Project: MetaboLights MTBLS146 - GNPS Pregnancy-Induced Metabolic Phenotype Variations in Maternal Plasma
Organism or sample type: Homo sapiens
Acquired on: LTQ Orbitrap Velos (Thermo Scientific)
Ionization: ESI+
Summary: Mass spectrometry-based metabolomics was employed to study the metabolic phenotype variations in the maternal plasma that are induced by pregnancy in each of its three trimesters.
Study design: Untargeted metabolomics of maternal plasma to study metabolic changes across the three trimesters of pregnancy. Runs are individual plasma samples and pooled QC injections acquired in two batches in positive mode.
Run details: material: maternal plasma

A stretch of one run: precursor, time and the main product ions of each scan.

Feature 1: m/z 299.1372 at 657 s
strong (>30%): 271.1913
medium (5-30%): 198.0994 211.1272 212.1196 225.1292 226.1409 238.1290 239.1809 240.1733 253.2088 254.1733 255.2118 256.1980 257.1743 272.1997 281.2481 282.1755 284.1689
weak (<5%): 197.0759 210.1573 227.1519 236.1224 241.1667 258.1575 269.2000 270.2521 283.1895 285.2412

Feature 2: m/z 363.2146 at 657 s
strong (>30%): 309.2829 327.3024 345.2642
medium (5-30%): 121.1019 223.1407 241.2139 249.2668 251.2227 263.2307 267.2537 269.2786 279.2662 281.2523 285.2852 291.2591 297.2685 315.3076
weak (<5%): 147.1471 163.1501 171.1186 175.1177 185.1061 187.1342 201.1251 209.1737 225.1691 227.2109 231.1804 239.2071 243.2525 253.2506 265.2667 273.2432 301.3417 317.2880 335.2639

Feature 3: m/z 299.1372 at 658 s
strong (>30%): 271.2261
medium (5-30%): 198.1462 212.1664 225.1347 226.1457 227.1600 238.1937 239.1934 240.1803 254.1927 255.2218 256.1991 257.1916 272.2067 281.2820 282.2274 284.1789
weak (<5%): 197.1711 211.1292 236.1707 241.1849 253.1833 258.2295 269.2288 283.3068 285.2291

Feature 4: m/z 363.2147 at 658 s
strong (>30%): 309.2864 327.2984 345.2849
medium (5-30%): 121.1058 223.2017 225.2144 241.1932 249.2512 251.2705 263.2540 267.2603 269.2802 279.2626 281.2584 285.2897 291.2715 297.2797 299.3287 315.2955
weak (<5%): 147.1249 163.1291 171.1127 175.1963 185.1355 187.1203 201.1530 207.1983 209.1401 213.1388 227.1990 239.2148 253.2482 261.2584 265.2231 273.2797 335.3341

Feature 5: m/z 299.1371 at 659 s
strong (>30%): 271.2177
medium (5-30%): 198.0941 211.1180 212.1261 225.1380 226.2595 227.1952 238.1847 239.1534 240.1624 253.1827 254.1759 255.2156 256.2055 257.1892 272.2131 281.2642 282.2036 284.1872
weak (<5%): 197.1655 210.0569 241.2178 258.1651 269.1929 283.2292 285.1723

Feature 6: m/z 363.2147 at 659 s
strong (>30%): 309.2831 327.2805 345.2904
medium (5-30%): 121.1089 223.1518 225.1531 241.2212 249.1871 251.2415 267.2486 269.2477 279.2592 281.2771 285.2633 291.2656 297.2925 299.2720 300.3760 315.2927 363.2104
weak (<5%): 147.1343 163.1369 171.1030 175.1383 187.0728 201.1358 209.1494 231.2288 239.2255 243.2640 253.2217 263.2228 265.2845 273.2890 335.2478 346.0378

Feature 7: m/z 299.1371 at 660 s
strong (>30%): 271.2055
medium (5-30%): 198.1073 211.1051 212.1219 225.1076 226.1249 227.1583 238.1760 239.1437 240.1647 253.1952 254.1826 255.1895 256.1789 257.1696 272.2083 281.2258 282.1746 284.1996
weak (<5%): 183.1563 197.0964 241.1608 258.1819 267.1572 269.1135 283.1536 285.1779

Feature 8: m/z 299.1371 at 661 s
strong (>30%): 271.1771
medium (5-30%): 198.1066 211.1244 212.1350 225.1779 226.1485 227.1489 238.0824 239.1631 240.1688 253.1823 254.2032 255.2054 256.1964 257.2050 269.1858 272.1922 281.2148 282.1547 284.1793
weak (<5%): 197.1043 199.1417 210.1365 241.1723 258.2001 267.2113 270.1984 280.2480 283.2470 285.2233

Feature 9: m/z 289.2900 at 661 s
strong (>30%): 106.1199
medium (5-30%): 88.1021 107.0773
weak (<5%): 89.0907

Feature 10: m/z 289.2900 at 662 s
strong (>30%): 106.1218 270.3370
medium (5-30%): 88.1011 102.1231 107.0881 271.3161
weak (<5%): 244.3002

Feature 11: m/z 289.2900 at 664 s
strong (>30%): 107.1131
medium (5-30%): 272.0626
weak (<5%): 202.2270 227.2608 233.1697 243.1002 257.1282 274.1368

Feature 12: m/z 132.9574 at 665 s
strong (>30%): 88.9691 100.9983 105.1024
medium (5-30%): 91.1191 93.0907
weak (<5%): 88.1026 90.0857 106.1008 119.0499

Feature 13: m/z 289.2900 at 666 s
strong (>30%): 88.1090 106.1165
medium (5-30%): 102.1351 107.1087 244.2982

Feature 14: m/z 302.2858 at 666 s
strong (>30%): 132.1395 201.1912 202.1706 285.2844
medium (5-30%): 158.2031 173.1817 183.1955 228.2879 246.2884
weak (<5%): 115.1299 129.1281 141.1759 150.1467 155.1595 157.1737 176.2015 219.2240 220.2403

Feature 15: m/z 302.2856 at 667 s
strong (>30%): 132.1144 201.1892 202.1631 285.2314
medium (5-30%): 103.1175 104.1078 131.1480 150.1147 155.1352 158.1611 173.1702 176.1852 183.1563 228.2354 246.2702
weak (<5%): 99.1199 129.1112 141.1486 159.1750 219.1411 220.2015 258.2274 284.2470

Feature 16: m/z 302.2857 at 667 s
strong (>30%): 132.1420 201.1780 202.1754
medium (5-30%): 103.1400 104.1207 131.1617 150.1020 155.2025 158.1549 173.1578 176.2046 183.1632 228.2386 246.3020 285.2752
weak (<5%): 90.1158 115.1104 116.1268 122.1381 157.1908 159.1677 219.2033 220.2652 258.2327 284.2235

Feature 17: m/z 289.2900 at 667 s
strong (>30%): 106.1462
medium (5-30%): 107.1302 244.3081
weak (<5%): 89.1114

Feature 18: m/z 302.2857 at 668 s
strong (>30%): 132.0910 201.1436 202.1560
medium (5-30%): 103.0808 104.0754 131.1241 150.0812 155.1397 158.1537 173.1196 176.1603 183.1259 228.2385 246.2562 285.2142
weak (<5%): 90.0455 99.0902 115.0579 116.1296 127.1633 129.0789 141.1837 159.2010 170.1830 219.1445 258.2859 284.3554

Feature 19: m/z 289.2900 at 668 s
strong (>30%): 106.1318
medium (5-30%): 102.1304 107.1479

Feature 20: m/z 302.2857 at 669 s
strong (>30%): 132.1163 201.1970 202.1819
medium (5-30%): 104.1229 131.1470 150.1170 158.1587 176.1851 183.1723 228.2677 285.3090
weak (<5%): 90.1022 115.1110 141.1674 155.1602 159.1877 219.1895 220.2146 258.2592

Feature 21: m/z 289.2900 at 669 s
strong (>30%): 88.1240 106.1069
medium (5-30%): 107.1257 271.3369
weak (<5%): 85.0927 226.2661

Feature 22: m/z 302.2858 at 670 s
strong (>30%): 104.0755 132.1049 201.1396 202.1376
medium (5-30%): 103.0956 131.1278 141.1635 150.1198 155.1304 158.1525 173.1243 176.1779 183.1283 220.2286 228.2463 246.2182 285.2281
weak (<5%): 99.0817 115.1371 116.1131 129.0102 159.1396 170.1864 184.1824 219.2130 258.3068

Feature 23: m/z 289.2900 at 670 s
strong (>30%): 106.1259
medium (5-30%): 107.1220
weak (<5%): 89.1157 226.2783

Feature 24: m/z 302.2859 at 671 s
strong (>30%): 132.1207 201.1881 202.1466
medium (5-30%): 103.1261 104.1107 131.1387 150.0886 155.1274 158.1424 173.1039 176.1576 183.1582 228.2323 246.2698 285.2458
weak (<5%): 90.0693 115.0777 116.1304 129.0960 141.1124 159.1922 219.1123 220.1789 258.2792

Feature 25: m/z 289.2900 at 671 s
strong (>30%): 88.1084 106.1401
medium (5-30%): 271.2961
weak (<5%): 107.0923

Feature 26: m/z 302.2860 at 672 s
strong (>30%): 132.1221 201.1338 202.1570
medium (5-30%): 103.1123 104.1232 131.1237 150.1282 155.1600 158.1622 173.1481 176.1326 183.1451 220.2453 228.2644 246.2768 285.2649
weak (<5%): 90.0698 115.1051 116.1360 141.1670 159.1361 170.1981 184.1546 219.1656 258.2425

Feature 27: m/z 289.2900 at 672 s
strong (>30%): 107.0909
medium (5-30%): 104.1441 201.2380 202.2357 257.0883 268.2929 286.3147
weak (<5%): 153.1942 163.1745 174.1621 183.2048 203.1904 215.1103 216.1960 217.2629 229.0704 231.1872 258.2395

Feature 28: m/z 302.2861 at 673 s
strong (>30%): 132.1305 201.1616 202.1539
medium (5-30%): 103.1119 104.1144 131.1282 150.1469 155.1496 158.1667 173.1406 176.1755 183.1527 228.2595 246.2781 285.2738
weak (<5%): 90.1083 115.1081 116.1099 157.0801 159.1585 170.1808 219.1930 220.2779 258.2723

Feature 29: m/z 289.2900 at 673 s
strong (>30%): 103.1348 107.1403 245.3080
medium (5-30%): 119.1544 173.1897 202.2202 232.2453 243.2151 247.1888 257.3005 259.2388
weak (<5%): 176.2051 186.2072 197.9763 211.1010 213.0839 219.9620 245.9648 272.2904 273.1831

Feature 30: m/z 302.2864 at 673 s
strong (>30%): 104.1155 132.1357 201.1754 202.1705
medium (5-30%): 103.1223 131.1392 158.1856 173.1745 176.1604 183.1788 228.2478 246.3033 285.2671
weak (<5%): 90.1126 115.1322 129.0916 141.1281 155.1527 159.1258 219.1956 220.2369 258.2415

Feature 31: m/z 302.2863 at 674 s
strong (>30%): 104.1183 132.1268 201.1666 202.1446
medium (5-30%): 103.0987 131.1512 150.0814 158.1674 173.1414 176.1854 183.1488 228.2457 246.2799 285.2579
weak (<5%): 75.1031 90.0751 99.1212 116.1417 127.1209 129.0964 155.1167 157.1590 159.1273 170.2079 219.1714 220.1889 284.3338

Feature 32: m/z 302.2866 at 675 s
strong (>30%): 104.1314 132.1417 201.1901 202.1701
medium (5-30%): 103.1369 131.1711 155.1761 158.1898 173.1732 176.1524 183.2032 228.2886 246.3111 285.2974
weak (<5%): 90.1181 129.1573 141.1848 159.1322 219.1636

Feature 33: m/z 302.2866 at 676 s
strong (>30%): 104.1142 132.1060 201.1710 202.1663
medium (5-30%): 103.1245 131.1142 150.1183 158.1654 173.1454 176.1648 183.1474 228.2454 246.2841 285.2789
weak (<5%): 115.1382 127.1710 129.1703 141.1535 155.1383 159.1092 170.2107 184.1761 219.2193 220.2075 258.3231

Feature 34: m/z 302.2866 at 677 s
strong (>30%): 132.1622 201.2034 202.1753
medium (5-30%): 150.1519 158.1966 173.1681 176.2014 183.2101 285.3165
weak (<5%): 157.1728 159.1859 184.1833 219.1853 220.2644 258.2717

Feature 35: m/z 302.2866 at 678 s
strong (>30%): 104.0887 132.1113 201.1328 202.1445
medium (5-30%): 103.0965 131.1127 150.0936 158.1489 173.1091 176.1342 183.1630 228.2655 246.2612
weak (<5%): 99.0978 115.1299 122.1367 129.0923 141.0918 155.1338 157.1927 159.1280 184.1087 219.1594 220.1944 258.2400 285.2414

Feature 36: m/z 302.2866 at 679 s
strong (>30%): 104.1323 132.1404 201.1767 202.1702
medium (5-30%): 131.1366 150.1357 158.1728 173.1757 176.1816 183.1794 228.2874
weak (<5%): 90.1150 122.1244 141.1454 155.1644 157.1414 170.2096 219.1798 220.1990 258.3241 285.3255

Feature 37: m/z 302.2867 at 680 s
strong (>30%): 104.1317 132.1512 201.1799 202.1568
medium (5-30%): 103.1117 131.1412 150.1378 158.1682 173.1663 176.1414 183.1713 228.2606 246.3090 284.3431
weak (<5%): 90.1024 115.1137 141.1031 159.1666 219.1556 220.1926 258.2744

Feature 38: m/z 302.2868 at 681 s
strong (>30%): 104.0805 132.1018 201.1537 202.1243
medium (5-30%): 103.1012 131.1145 150.1743 158.1376 173.1318 176.1646 183.1433 228.2284 246.2761
weak (<5%): 90.0662 115.0975 122.0779 127.1597 129.1246 141.1068 155.1617 159.1180 214.2381 219.1577 220.1885 258.1931 270.2365 283.2825 285.3135

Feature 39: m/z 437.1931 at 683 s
strong (>30%): 303.2197
medium (5-30%): 405.1758 407.2467 419.3346
weak (<5%): 243.1477 259.1549 304.2303 377.3001 391.3209 409.2342

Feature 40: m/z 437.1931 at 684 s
strong (>30%): 303.2281
medium (5-30%): 407.2521 419.3116
weak (<5%): 243.1660 259.1248 304.1914 377.2903 391.3566 405.3109
